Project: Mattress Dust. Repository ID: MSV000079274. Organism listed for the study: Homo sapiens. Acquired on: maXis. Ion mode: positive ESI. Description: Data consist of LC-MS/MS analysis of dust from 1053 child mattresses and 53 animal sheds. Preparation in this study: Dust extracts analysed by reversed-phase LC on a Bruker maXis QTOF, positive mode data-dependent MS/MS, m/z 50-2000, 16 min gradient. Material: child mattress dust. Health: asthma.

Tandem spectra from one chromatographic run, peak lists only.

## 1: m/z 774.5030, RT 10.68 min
|M/Z|abundance|
|:---|:---|
|133.085|42|
|144.077|55|
|166.089|51|
|177.112|33|
|188.102|36|
|210.116|22|
|221.137|11|
|232.128|18|
|333.189|16|
|377.215|20|
|421.242|17|
|772.022|30|
|772.526|12|
|774.501|1000|

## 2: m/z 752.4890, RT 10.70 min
|M/Z|abundance|
|:---|:---|
|133.086|46|
|144.076|43|
|166.090|30|
|177.111|38|
|188.102|28|
|210.115|20|
|221.139|16|
|232.127|11|
|333.187|21|
|377.213|16|
|421.239|22|
|427.299|11|
|750.517|13|
|752.489|1000|

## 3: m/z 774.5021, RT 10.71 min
|M/Z|abundance|
|:---|:---|
|133.087|43|
|144.076|46|
|166.089|50|
|177.111|72|
|188.103|30|
|210.115|21|
|221.137|21|
|333.186|31|
|377.218|34|
|421.233|18|
|774.502|1000|

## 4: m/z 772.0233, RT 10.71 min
|M/Z|abundance|
|:---|:---|
|133.086|954|
|144.076|862|
|166.089|583|
|177.112|1000|
|184.073|362|
|188.103|413|
|221.137|417|
|333.188|303|
|377.214|443|

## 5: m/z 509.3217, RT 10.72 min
|M/Z|abundance|
|:---|:---|
|177.114|311|
|188.104|378|
|333.190|358|
|377.211|305|
|421.246|340|
|437.237|360|
|509.320|1000|

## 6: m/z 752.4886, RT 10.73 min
|M/Z|abundance|
|:---|:---|
|133.085|46|
|144.076|40|
|166.090|30|
|177.112|39|
|184.074|12|
|188.102|23|
|210.118|14|
|232.126|13|
|333.188|23|
|377.214|26|
|613.343|12|
|749.551|15|
|750.510|14|
|752.489|1000|

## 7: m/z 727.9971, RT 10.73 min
|M/Z|abundance|
|:---|:---|
|117.090|132|
|133.087|772|
|144.076|641|
|166.089|619|
|177.112|1000|
|178.113|207|
|188.102|367|
|210.116|228|
|221.139|285|
|232.128|292|
|333.188|342|
|377.213|365|
|421.240|283|
|727.998|222|

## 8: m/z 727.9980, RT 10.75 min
|M/Z|abundance|
|:---|:---|
|102.066|132|
|133.086|1000|
|144.077|595|
|166.090|633|
|177.111|644|
|178.116|130|
|188.102|339|
|210.115|221|
|221.137|318|
|333.189|153|
|377.214|321|
|419.223|137|
|421.238|122|
|727.993|160|

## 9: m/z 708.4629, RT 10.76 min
|M/Z|abundance|
|:---|:---|
|133.085|43|
|144.077|28|
|166.090|25|
|177.112|38|
|188.101|31|
|221.138|17|
|309.276|26|
|311.292|11|
|323.255|10|
|333.189|11|
|377.213|20|
|419.228|9|
|421.242|12|
|708.463|1000|

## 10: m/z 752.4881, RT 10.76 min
|M/Z|abundance|
|:---|:---|
|133.085|75|
|144.079|41|
|166.089|64|
|184.072|67|
|708.465|91|
|708.969|108|
|749.528|48|
|752.489|1000|

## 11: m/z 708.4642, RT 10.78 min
|M/Z|abundance|
|:---|:---|
|133.086|31|
|144.077|26|
|166.089|22|
|177.112|16|
|188.102|18|
|210.115|9|
|221.139|12|
|309.279|13|
|311.293|9|
|333.189|11|
|377.217|14|
|421.240|11|
|463.252|8|
|708.464|1000|

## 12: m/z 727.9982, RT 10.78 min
|M/Z|abundance|
|:---|:---|
|133.086|749|
|144.078|579|
|166.089|463|
|177.112|1000|
|188.104|437|
|311.291|437|
|333.184|358|
|341.338|353|
|377.213|380|
|686.457|407|

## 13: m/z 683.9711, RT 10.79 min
|M/Z|abundance|
|:---|:---|
|133.086|1000|
|144.077|718|
|166.090|621|
|177.112|715|
|178.114|252|
|188.103|515|
|210.116|189|
|221.139|315|
|283.262|454|
|333.189|238|
|377.213|378|
|419.228|195|
|421.240|401|
|680.596|227|

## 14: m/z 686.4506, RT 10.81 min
|M/Z|abundance|
|:---|:---|
|133.086|17|
|144.076|24|
|166.089|26|
|177.112|19|
|188.101|8|
|210.115|8|
|221.137|9|
|333.190|9|
|377.214|14|
|421.240|13|
|686.450|1000|

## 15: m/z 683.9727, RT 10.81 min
|M/Z|abundance|
|:---|:---|
|117.091|208|
|133.086|980|
|144.076|648|
|166.089|855|
|177.112|1000|
|188.103|374|
|210.116|263|
|221.137|372|
|232.124|198|
|283.262|200|
|333.189|320|
|377.214|436|
|421.240|306|
|657.366|188|

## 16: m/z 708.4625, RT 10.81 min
|M/Z|abundance|
|:---|:---|
|133.085|22|
|144.075|60|
|166.090|30|
|177.109|34|
|188.102|20|
|210.117|26|
|221.138|21|
|309.281|56|
|311.295|48|
|323.258|23|
|421.241|37|
|705.511|28|
|706.596|25|
|708.463|1000|

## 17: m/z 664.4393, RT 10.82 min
|M/Z|abundance|
|:---|:---|
|133.086|38|
|144.075|21|
|166.089|23|
|177.111|27|
|188.103|15|
|210.115|7|
|221.140|11|
|314.243|7|
|333.187|10|
|377.215|14|
|421.242|7|
|595.333|7|
|657.368|8|
|664.437|1000|

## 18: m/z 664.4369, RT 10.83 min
|M/Z|abundance|
|:---|:---|
|133.086|22|
|144.077|18|
|166.089|21|
|177.112|20|
|188.102|9|
|221.138|9|
|333.188|8|
|377.214|13|
|421.240|12|
|664.437|1000|

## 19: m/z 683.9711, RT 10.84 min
|M/Z|abundance|
|:---|:---|
|133.086|1000|
|144.076|890|
|166.089|450|
|177.112|660|
|188.105|241|
|210.115|255|
|221.137|302|
|232.126|190|
|283.262|453|
|284.268|265|
|311.291|190|
|333.190|307|
|377.214|231|
|421.243|367|

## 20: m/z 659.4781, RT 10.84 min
|M/Z|abundance|
|:---|:---|
|102.067|105|
|133.085|584|
|144.076|423|
|166.089|274|
|177.112|459|
|188.102|222|
|210.117|136|
|221.138|140|
|333.188|201|
|375.197|93|
|377.214|190|
|421.238|208|
|657.373|87|
|659.469|1000|

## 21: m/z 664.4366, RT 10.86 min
|M/Z|abundance|
|:---|:---|
|133.086|24|
|144.077|22|
|166.088|25|
|177.112|21|
|178.116|6|
|188.102|9|
|210.116|8|
|221.139|7|
|333.186|9|
|377.213|15|
|421.242|12|
|485.341|8|
|657.365|9|
|664.436|1000|

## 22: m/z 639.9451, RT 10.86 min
|M/Z|abundance|
|:---|:---|
|133.085|708|
|144.075|796|
|166.090|418|
|177.111|1000|
|188.102|429|
|210.114|208|
|221.137|237|
|265.161|128|
|333.186|270|
|341.340|131|
|377.214|378|
|419.223|123|
|421.241|390|
|569.310|122|

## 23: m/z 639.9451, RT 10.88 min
|M/Z|abundance|
|:---|:---|
|133.086|1000|
|144.076|867|
|166.089|777|
|177.111|996|
|188.102|402|
|210.116|269|
|221.138|415|
|289.159|199|
|333.188|337|
|375.195|186|
|377.215|613|
|421.240|354|
|513.373|152|
|613.341|323|

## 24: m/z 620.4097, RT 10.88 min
|M/Z|abundance|
|:---|:---|
|124.079|7|
|133.086|33|
|144.076|32|
|166.088|23|
|177.112|33|
|188.101|14|
|333.187|12|
|375.197|7|
|377.213|12|
|378.216|7|
|419.223|8|
|421.243|8|
|618.450|9|
|620.409|1000|

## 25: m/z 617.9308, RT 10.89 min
|M/Z|abundance|
|:---|:---|
|133.085|496|
|144.077|579|
|166.088|393|
|177.111|574|
|178.116|120|
|188.102|275|
|210.116|123|
|221.137|249|
|333.187|290|
|377.211|241|
|419.222|132|
|421.236|139|
|613.341|176|
|615.442|1000|

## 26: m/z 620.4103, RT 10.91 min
|M/Z|abundance|
|:---|:---|
|133.087|19|
|144.076|16|
|166.089|15|
|177.112|15|
|188.101|8|
|210.114|6|
|221.139|7|
|333.187|11|
|377.214|17|
|421.240|9|
|613.338|6|
|618.441|5|
|620.410|1000|

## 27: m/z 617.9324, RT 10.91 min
|M/Z|abundance|
|:---|:---|
|133.085|1000|
|144.076|737|
|166.089|722|
|177.112|923|
|188.102|469|
|221.137|316|
|287.145|175|
|289.159|193|
|333.188|394|
|377.213|466|
|421.241|387|
|499.360|212|
|613.338|269|
|615.445|282|

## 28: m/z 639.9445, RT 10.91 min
|M/Z|abundance|
|:---|:---|
|133.085|1000|
|144.076|444|
|166.090|721|
|177.111|597|
|188.104|350|
|221.139|369|
|253.217|323|
|255.229|368|
|256.233|195|
|307.259|352|
|309.278|305|
|333.184|231|
|377.215|281|
|485.332|259|

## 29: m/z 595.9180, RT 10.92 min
|M/Z|abundance|
|:---|:---|
|102.067|153|
|133.086|1000|
|144.076|657|
|166.088|293|
|177.111|762|
|188.103|374|
|199.096|181|
|221.138|205|
|255.230|166|
|269.247|138|
|333.189|153|
|377.215|299|
|421.237|197|
|569.312|146|

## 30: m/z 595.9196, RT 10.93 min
|M/Z|abundance|
|:---|:---|
|133.086|1000|
|134.087|142|
|144.077|696|
|166.089|593|
|177.111|792|
|188.102|197|
|210.118|158|
|221.137|398|
|269.247|220|
|333.189|418|
|377.216|376|
|419.224|165|
|421.241|393|
|569.316|169|

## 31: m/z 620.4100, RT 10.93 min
|M/Z|abundance|
|:---|:---|
|133.086|35|
|144.076|34|
|166.088|15|
|177.111|31|
|188.103|15|
|210.113|14|
|265.160|14|
|289.165|12|
|377.212|31|
|421.240|12|
|613.346|15|
|617.454|14|
|618.445|16|
|620.410|1000|

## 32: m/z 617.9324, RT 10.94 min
|M/Z|abundance|
|:---|:---|
|117.095|209|
|133.086|1000|
|144.076|712|
|166.088|887|
|177.112|895|
|188.100|460|
|221.138|288|
|333.190|323|
|375.202|217|
|377.216|460|
|421.242|491|
|455.338|229|
|615.443|438|

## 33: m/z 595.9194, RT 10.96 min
|M/Z|abundance|
|:---|:---|
|133.085|867|
|144.077|828|
|166.089|624|
|177.112|1000|
|188.101|345|
|210.114|285|
|221.138|312|
|265.165|183|
|269.249|213|
|283.175|173|
|333.189|356|
|377.214|542|
|421.244|398|
|569.306|284|

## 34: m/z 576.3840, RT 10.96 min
|M/Z|abundance|
|:---|:---|
|133.086|20|
|144.076|29|
|166.089|22|
|177.111|22|
|188.101|10|
|221.137|10|
|333.188|10|
|377.215|17|
|419.223|9|
|421.244|9|
|525.287|9|
|551.305|7|
|569.313|16|
|576.384|1000|

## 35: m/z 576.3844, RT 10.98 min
|M/Z|abundance|
|:---|:---|
|133.085|31|
|144.075|25|
|166.091|23|
|177.111|22|
|221.139|9|
|333.188|16|
|377.214|18|
|421.236|16|
|457.310|7|
|485.339|7|
|499.368|7|
|525.293|8|
|569.312|18|
|576.384|1000|

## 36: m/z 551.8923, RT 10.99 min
|M/Z|abundance|
|:---|:---|
|133.085|962|
|144.076|925|
|155.098|254|
|166.089|371|
|177.110|1000|
|178.118|182|
|188.103|204|
|221.139|295|
|333.190|423|
|377.213|417|
|421.240|280|
|441.318|184|
|525.289|257|
|526.295|175|

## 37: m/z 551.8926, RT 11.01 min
|M/Z|abundance|
|:---|:---|
|133.085|1000|
|144.077|435|
|166.089|394|
|177.113|698|
|188.102|209|
|221.138|335|
|265.164|115|
|333.187|264|
|377.211|382|
|419.225|128|
|421.239|282|
|427.301|123|
|513.378|132|
|525.285|284|

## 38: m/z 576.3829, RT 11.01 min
|M/Z|abundance|
|:---|:---|
|133.086|31|
|144.075|41|
|166.088|63|
|177.112|38|
|188.102|20|
|377.218|19|
|419.223|23|
|421.238|29|
|576.384|1000|

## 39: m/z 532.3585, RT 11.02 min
|M/Z|abundance|
|:---|:---|
|133.085|39|
|144.077|40|
|146.092|14|
|166.090|35|
|177.112|39|
|188.102|15|
|215.125|16|
|221.137|15|
|333.186|29|
|377.215|20|
|457.315|15|
|525.286|21|
|529.390|22|
|532.356|1000|

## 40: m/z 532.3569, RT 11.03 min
|M/Z|abundance|
|:---|:---|
|133.085|57|
|144.076|40|
|166.088|28|
|177.111|34|
|221.140|11|
|333.190|15|
|375.195|12|
|377.213|22|
|419.227|10|
|421.240|13|
|507.281|11|
|513.378|11|
|525.287|30|
|532.357|1000|

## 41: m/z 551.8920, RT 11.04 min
|M/Z|abundance|
|:---|:---|
|133.086|552|
|144.076|1000|
|166.088|407|
|177.109|576|
|188.101|320|
|221.140|233|
|283.260|202|
|289.157|239|
|333.191|269|
|334.187|195|
|353.217|187|
|377.211|308|
|485.344|218|
|525.287|212|

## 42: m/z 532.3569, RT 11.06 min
|M/Z|abundance|
|:---|:---|
|133.084|40|
|144.077|42|
|166.088|20|
|177.111|39|
|289.160|10|
|331.172|10|
|333.188|20|
|377.212|24|
|421.243|15|
|481.256|13|
|513.368|9|
|525.285|22|
|529.381|13|
|532.356|1000|

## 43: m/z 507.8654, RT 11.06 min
|M/Z|abundance|
|:---|:---|
|133.086|1000|
|144.076|793|
|166.088|738|
|177.113|854|
|221.137|416|
|289.158|244|
|331.171|219|
|333.187|611|
|377.211|473|
|419.220|291|
|421.237|350|
|465.262|248|
|481.262|412|

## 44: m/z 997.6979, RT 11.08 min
|M/Z|abundance|
|:---|:---|
|133.088|22|
|993.745|34|
|994.757|29|
|995.724|26|
|997.696|1000|

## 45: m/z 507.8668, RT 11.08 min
|M/Z|abundance|
|:---|:---|
|102.066|245|
|133.085|871|
|144.076|580|
|166.088|431|
|177.112|1000|
|221.137|443|
|333.188|310|
|377.215|327|
|413.287|225|
|419.228|192|
|421.240|393|
|469.351|198|
|481.259|288|
|482.263|198|

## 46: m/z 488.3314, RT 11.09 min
|M/Z|abundance|
|:---|:---|
|133.085|25|
|144.076|62|
|166.091|24|
|177.110|26|
|221.140|24|
|481.263|45|
|488.331|1000|

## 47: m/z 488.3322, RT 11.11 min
|M/Z|abundance|
|:---|:---|
|133.085|51|
|144.076|78|
|166.089|38|
|177.110|36|
|215.126|37|
|481.260|55|
|488.332|1000|

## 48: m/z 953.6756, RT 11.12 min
|M/Z|abundance|
|:---|:---|
|950.726|15|
|953.677|1000|

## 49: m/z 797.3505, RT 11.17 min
|M/Z|abundance|
|:---|:---|
|149.023|99|
|193.049|755|
|194.053|112|
|305.176|59|
|493.180|66|
|537.209|80|
|685.224|115|
|686.230|76|
|797.348|1000|

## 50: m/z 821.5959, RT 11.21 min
|M/Z|abundance|
|:---|:---|
|177.110|6|
|821.596|1000|

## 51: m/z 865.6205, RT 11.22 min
|M/Z|abundance|
|:---|:---|
|865.620|1000|

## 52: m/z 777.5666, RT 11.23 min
|M/Z|abundance|
|:---|:---|
|776.535|7|
|777.360|7|
|777.569|1000|

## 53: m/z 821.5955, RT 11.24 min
|M/Z|abundance|
|:---|:---|
|821.596|1000|

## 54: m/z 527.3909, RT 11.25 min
|M/Z|abundance|
|:---|:---|
|469.386|48|
|527.392|1000|

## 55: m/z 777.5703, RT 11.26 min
|M/Z|abundance|
|:---|:---|
|777.569|1000|

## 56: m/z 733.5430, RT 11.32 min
|M/Z|abundance|
|:---|:---|
|595.470|11|
|733.542|1000|

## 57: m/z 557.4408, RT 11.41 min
|M/Z|abundance|
|:---|:---|
|557.441|1000|

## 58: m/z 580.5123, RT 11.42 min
|M/Z|abundance|
|:---|:---|
|227.200|94|
|255.231|930|
|256.234|69|
|282.279|39|
|283.262|1000|
|284.265|164|
|311.292|73|
|535.449|49|
|580.515|39|

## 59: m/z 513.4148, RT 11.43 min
|M/Z|abundance|
|:---|:---|
|513.415|1000|

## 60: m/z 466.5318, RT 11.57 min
|M/Z|abundance|
|:---|:---|
|466.533|1000|

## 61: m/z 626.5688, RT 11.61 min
|M/Z|abundance|
|:---|:---|
|239.122|63|
|255.230|379|
|256.233|135|
|269.246|480|
|270.248|110|
|283.263|1000|
|284.266|215|
|297.277|139|
|392.279|63|
|623.519|247|
|624.520|223|
|626.566|263|

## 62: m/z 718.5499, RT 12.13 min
|M/Z|abundance|
|:---|:---|
|715.522|147|
|716.531|128|
|718.550|1000|

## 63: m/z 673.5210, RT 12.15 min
|M/Z|abundance|
|:---|:---|
|670.490|39|
|671.505|47|
|673.520|1000|

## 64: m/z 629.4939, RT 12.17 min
|M/Z|abundance|
|:---|:---|
|627.472|31|
|629.494|1000|

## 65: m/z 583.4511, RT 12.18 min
|M/Z|abundance|
|:---|:---|
|580.499|156|
|583.452|1000|

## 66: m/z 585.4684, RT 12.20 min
|M/Z|abundance|
|:---|:---|
|583.454|140|
|585.468|1000|

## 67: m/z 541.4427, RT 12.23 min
|M/Z|abundance|
|:---|:---|
|539.428|279|
|541.442|1000|

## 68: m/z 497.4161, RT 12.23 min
|M/Z|abundance|
|:---|:---|
|250.253|30|
|270.313|38|
|494.564|334|
|495.568|258|
|497.416|1000|

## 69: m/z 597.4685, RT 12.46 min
|M/Z|abundance|
|:---|:---|
|343.224|44|
|594.519|48|
|597.470|1000|

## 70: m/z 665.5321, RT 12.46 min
|M/Z|abundance|
|:---|:---|
|283.261|364|
|284.268|81|
|307.264|98|
|309.278|552|
|310.282|104|
|311.293|119|
|662.475|50|
|662.607|112|
|663.528|96|
|663.618|90|
|665.531|1000|

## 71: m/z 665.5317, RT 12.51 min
|M/Z|abundance|
|:---|:---|
|283.265|91|
|307.264|45|
|309.277|262|
|310.282|54|
|311.295|52|
|662.602|71|
|663.522|93|
|665.533|1000|

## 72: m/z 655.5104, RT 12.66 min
|M/Z|abundance|
|:---|:---|
|283.263|265|
|284.265|89|
|297.276|65|
|653.519|52|
|655.510|1000|

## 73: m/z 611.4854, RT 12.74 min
|M/Z|abundance|
|:---|:---|
|283.262|92|
|311.295|29|
|609.464|38|
|611.485|1000|

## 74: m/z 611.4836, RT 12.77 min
|M/Z|abundance|
|:---|:---|
|283.261|169|
|611.484|1000|

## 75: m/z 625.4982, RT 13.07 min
|M/Z|abundance|
|:---|:---|
|297.280|48|
|622.545|34|
|625.499|1000|

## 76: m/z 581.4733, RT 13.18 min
|M/Z|abundance|
|:---|:---|
|581.474|1000|

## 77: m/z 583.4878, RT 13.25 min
|M/Z|abundance|
|:---|:---|
|581.471|160|
|583.488|1000|

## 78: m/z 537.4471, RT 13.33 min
|M/Z|abundance|
|:---|:---|
|264.264|52|
|537.448|1000|

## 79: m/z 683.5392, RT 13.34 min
|M/Z|abundance|
|:---|:---|
|681.473|42|
|683.541|1000|

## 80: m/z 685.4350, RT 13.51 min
|M/Z|abundance|
|:---|:---|
|684.548|40|
|685.434|1000|

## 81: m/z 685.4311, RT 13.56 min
|M/Z|abundance|
|:---|:---|
|307.260|49|
|685.432|1000|

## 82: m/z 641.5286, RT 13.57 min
|M/Z|abundance|
|:---|:---|
|283.261|265|
|284.263|64|
|311.291|304|
|312.294|98|
|638.600|147|
|639.519|88|
|639.607|77|
|641.526|1000|

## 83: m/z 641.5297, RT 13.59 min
|M/Z|abundance|
|:---|:---|
|283.262|321|
|284.264|131|
|311.294|319|
|312.299|90|
|638.603|93|
|639.513|70|
|639.604|85|
|641.531|1000|

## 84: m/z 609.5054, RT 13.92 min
|M/Z|abundance|
|:---|:---|
|607.526|92|
|609.506|1000|

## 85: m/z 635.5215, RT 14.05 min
|M/Z|abundance|
|:---|:---|
|283.262|293|
|311.293|252|
|633.541|77|
|635.521|1000|

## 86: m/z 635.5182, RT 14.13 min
|M/Z|abundance|
|:---|:---|
|283.261|242|
|284.270|46|
|311.293|240|
|633.539|101|
|635.520|1000|

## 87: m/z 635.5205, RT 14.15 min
|M/Z|abundance|
|:---|:---|
|283.263|213|
|284.263|37|
|311.294|230|
|312.297|42|
|633.545|103|
|635.521|1000|

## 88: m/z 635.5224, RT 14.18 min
|M/Z|abundance|
|:---|:---|
|158.961|31|
|226.951|58|
|283.263|165|
|284.271|34|
|311.294|169|
|633.538|43|
|635.523|1000|
